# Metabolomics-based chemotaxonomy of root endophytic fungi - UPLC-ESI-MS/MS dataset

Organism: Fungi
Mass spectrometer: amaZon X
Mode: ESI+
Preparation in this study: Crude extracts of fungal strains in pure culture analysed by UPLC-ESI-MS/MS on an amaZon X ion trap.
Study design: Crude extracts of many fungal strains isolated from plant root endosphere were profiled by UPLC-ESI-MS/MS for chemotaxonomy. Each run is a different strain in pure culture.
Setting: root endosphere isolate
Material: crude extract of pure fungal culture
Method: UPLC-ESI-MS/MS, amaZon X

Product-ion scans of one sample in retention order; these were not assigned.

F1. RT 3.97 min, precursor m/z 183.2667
107.079 (5), 123.142 (6), 137.055 (42), 139.928 (23), 141.966 (27), 143.855 (7), 145.085 (22), 147.084 (18), 148.948 (3), 163.040 (100), 163.982 (85), 164.158 (14), 165.031 (47), 167.116 (50)

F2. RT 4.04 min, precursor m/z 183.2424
109.132 (10), 118.056 (49), 135.140 (22), 137.052 (10), 139.053 (11), 139.860 (3), 142.031 (5), 147.053 (9), 156.178 (10), 160.897 (8), 163.007 (100), 163.957 (75), 165.115 (8)

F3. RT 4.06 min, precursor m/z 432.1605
396.242 (3), 396.999 (2), 403.094 (64), 404.084 (5), 412.104 (3), 413.215 (4), 413.753 (2), 414.043 (3), 414.352 (2), 414.806 (4), 415.183 (100), 416.237 (16)

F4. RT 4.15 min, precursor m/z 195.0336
107.147 (48), 117.116 (65), 120.085 (40), 133.110 (11), 134.147 (69), 146.865 (36), 150.955 (9), 175.215 (100), 175.798 (10)

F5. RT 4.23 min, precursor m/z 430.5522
143.085 (17), 157.107 (22), 179.018 (15), 181.114 (17), 183.105 (15), 193.142 (40), 234.091 (81), 260.967 (16), 267.198 (74), 384.332 (17), 394.315 (22), 395.332 (26), 398.257 (100), 399.309 (52), 412.318 (90), 413.269 (62), 414.285 (16), 415.172 (44)

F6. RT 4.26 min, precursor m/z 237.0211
107.977 (3), 118.027 (100), 119.108 (2), 149.971 (9), 157.175 (3), 159.112 (9), 175.152 (3), 176.060 (4), 177.001 (7), 185.079 (5), 189.145 (10), 191.062 (6), 195.025 (15), 203.102 (6), 207.114 (3), 217.046 (6), 218.017 (11), 219.025 (4)

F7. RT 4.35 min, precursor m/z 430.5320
234.157 (53), 267.097 (64), 268.089 (33), 297.164 (25), 376.034 (30), 381.149 (37), 382.987 (43), 385.222 (49), 386.060 (35), 395.095 (37), 398.207 (47), 399.134 (29), 402.912 (53), 411.212 (94), 412.154 (100), 413.043 (82), 414.101 (71), 415.173 (91)

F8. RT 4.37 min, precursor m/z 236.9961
108.047 (4), 118.054 (100), 150.008 (7), 159.055 (26), 175.128 (5), 176.062 (4), 177.047 (8), 177.865 (4), 185.051 (4), 189.100 (7), 190.147 (6), 191.088 (8), 193.081 (4), 195.036 (21), 203.063 (6), 207.044 (6), 217.140 (6), 218.045 (5)

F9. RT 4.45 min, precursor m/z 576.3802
178.149 (2), 183.142 (22), 184.099 (3), 211.113 (36), 212.090 (4), 223.170 (5), 251.126 (61), 252.082 (7), 326.171 (77), 327.171 (13), 392.184 (4), 433.128 (4), 433.326 (2), 439.267 (11), 440.235 (3), 461.241 (100), 462.255 (22), 558.255 (4)

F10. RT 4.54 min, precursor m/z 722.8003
303.834 (2), 396.445 (4), 414.321 (37), 415.354 (12), 576.336 (100), 577.327 (50), 578.289 (6), 578.498 (3), 704.209 (2), 704.473 (4)

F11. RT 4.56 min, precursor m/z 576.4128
178.101 (7), 183.154 (25), 211.148 (42), 251.129 (59), 252.097 (8), 326.159 (88), 327.174 (10), 348.180 (8), 392.224 (9), 414.232 (7), 439.263 (19), 441.119 (18), 461.257 (100), 462.239 (27), 548.053 (15), 549.174 (14), 557.031 (7), 558.396 (13)

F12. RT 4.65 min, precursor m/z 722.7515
396.318 (8), 414.320 (31), 415.351 (10), 576.336 (100), 577.330 (33), 578.281 (4), 704.400 (5), 713.484 (3), 718.452 (4), 719.402 (3), 720.397 (12), 721.246 (2)

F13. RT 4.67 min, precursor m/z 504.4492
177.150 (5), 205.074 (10), 221.194 (4), 249.135 (5), 265.028 (5), 353.222 (6), 390.233 (7), 458.913 (7), 459.219 (71), 459.770 (6), 460.233 (12), 461.280 (4), 468.147 (5), 469.181 (13), 470.028 (5), 486.138 (9), 487.186 (100), 488.209 (10)

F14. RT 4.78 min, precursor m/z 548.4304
177.080 (6), 205.075 (22), 221.049 (10), 249.077 (13), 309.097 (10), 415.185 (5), 459.213 (6), 486.212 (5), 487.220 (6), 503.245 (76), 504.273 (27), 505.211 (5), 511.843 (5), 512.134 (20), 513.159 (18), 530.588 (9), 531.229 (100), 532.197 (28)

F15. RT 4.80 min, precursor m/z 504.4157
177.066 (20), 253.111 (13), 440.078 (10), 442.003 (10), 458.838 (17), 459.229 (83), 460.160 (32), 467.090 (11), 468.189 (19), 469.172 (21), 469.556 (14), 485.151 (14), 486.177 (33), 486.886 (21), 487.192 (100), 488.246 (31), 488.563 (10), 489.218 (12)

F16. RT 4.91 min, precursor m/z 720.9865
394.301 (7), 412.301 (32), 413.315 (12), 558.326 (3), 574.292 (100), 574.483 (10), 575.256 (36), 576.269 (19), 576.448 (2), 577.262 (4), 704.351 (35), 705.373 (11)

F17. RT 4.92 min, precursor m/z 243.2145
114.991 (15), 120.114 (5), 130.050 (3), 141.896 (3), 167.995 (68), 169.036 (25), 172.056 (5), 174.084 (4), 183.928 (12), 184.991 (4), 186.061 (100), 200.067 (15), 200.866 (5), 213.959 (5), 216.049 (32), 223.043 (50), 224.120 (30), 224.959 (3)

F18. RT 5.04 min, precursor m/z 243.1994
168.058 (100), 169.029 (10), 170.052 (3), 184.022 (2), 186.042 (98), 186.989 (9), 200.918 (5), 205.941 (3), 223.076 (32), 224.125 (9)

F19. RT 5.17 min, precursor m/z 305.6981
157.001 (4), 219.160 (5), 227.053 (3), 234.115 (3), 240.956 (10), 258.016 (4), 259.076 (4), 262.017 (3), 270.085 (4), 274.963 (100), 275.966 (15), 280.771 (16), 281.293 (3), 286.154 (10), 286.955 (10), 288.136 (17), 289.204 (3), 303.826 (4)

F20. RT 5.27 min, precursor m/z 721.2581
380.320 (5), 381.281 (3), 394.282 (8), 396.342 (3), 412.349 (41), 413.313 (13), 414.325 (8), 574.341 (100), 575.310 (31), 576.291 (29), 577.356 (7), 704.397 (46), 705.386 (18)

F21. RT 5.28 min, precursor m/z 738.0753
410.302 (9), 428.365 (7), 429.294 (3), 590.333 (10), 592.354 (4), 594.350 (2), 690.383 (4), 718.393 (33), 719.362 (17), 720.403 (100), 721.365 (42), 721.505 (5), 736.359 (15)

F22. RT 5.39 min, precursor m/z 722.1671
396.298 (5), 398.274 (2), 399.345 (2), 412.327 (2), 414.331 (34), 415.295 (7), 574.265 (6), 576.319 (100), 577.323 (30), 578.313 (6), 704.424 (5), 720.456 (11)

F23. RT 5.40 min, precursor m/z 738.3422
369.397 (12), 380.297 (10), 381.344 (8), 396.320 (39), 397.331 (24), 412.325 (71), 413.277 (22), 414.326 (34), 430.261 (17), 500.281 (9), 558.337 (18), 592.342 (24), 594.320 (19), 718.441 (19), 720.387 (100), 721.374 (54), 722.356 (20), 736.358 (11)

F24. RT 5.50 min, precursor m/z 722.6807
364.335 (2), 378.257 (2), 380.365 (7), 396.262 (6), 397.343 (2), 398.295 (4), 399.266 (2), 414.361 (38), 415.305 (11), 416.349 (3), 575.279 (3), 576.302 (100), 577.314 (39), 578.353 (8), 704.307 (3), 704.521 (2), 720.339 (11), 720.519 (6)

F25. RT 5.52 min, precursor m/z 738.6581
368.311 (12), 382.299 (29), 384.313 (12), 396.321 (20), 412.305 (10), 414.359 (15), 430.348 (18), 431.300 (7), 558.333 (19), 559.388 (7), 592.318 (30), 703.489 (11), 704.328 (9), 706.348 (21), 707.292 (12), 720.366 (100), 721.376 (41), 722.431 (10)

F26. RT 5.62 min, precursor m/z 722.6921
378.319 (24), 379.286 (8), 394.369 (3), 396.340 (15), 398.251 (3), 412.267 (4), 414.326 (40), 415.361 (17), 558.380 (3), 574.300 (5), 575.423 (4), 576.353 (100), 577.314 (31), 578.276 (7), 704.400 (70), 705.363 (25), 706.422 (8), 720.359 (30)

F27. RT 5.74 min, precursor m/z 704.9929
364.278 (60), 365.270 (23), 366.262 (5), 378.278 (13), 379.295 (34), 380.317 (43), 381.346 (14), 396.287 (47), 397.373 (10), 398.297 (50), 399.320 (13), 558.350 (83), 559.328 (45), 560.361 (100), 561.349 (26), 688.334 (19), 689.291 (10), 690.255 (4)

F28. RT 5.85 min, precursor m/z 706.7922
366.268 (3), 380.329 (7), 398.308 (26), 399.351 (8), 560.381 (100), 561.347 (43), 562.382 (11)

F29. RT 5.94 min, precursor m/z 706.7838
380.315 (7), 381.300 (3), 398.351 (39), 399.376 (11), 560.347 (100), 561.336 (41), 562.334 (7), 704.410 (7)

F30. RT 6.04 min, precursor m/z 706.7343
380.370 (2), 398.328 (33), 399.399 (7), 560.374 (100), 561.346 (40), 562.314 (7), 704.332 (2)
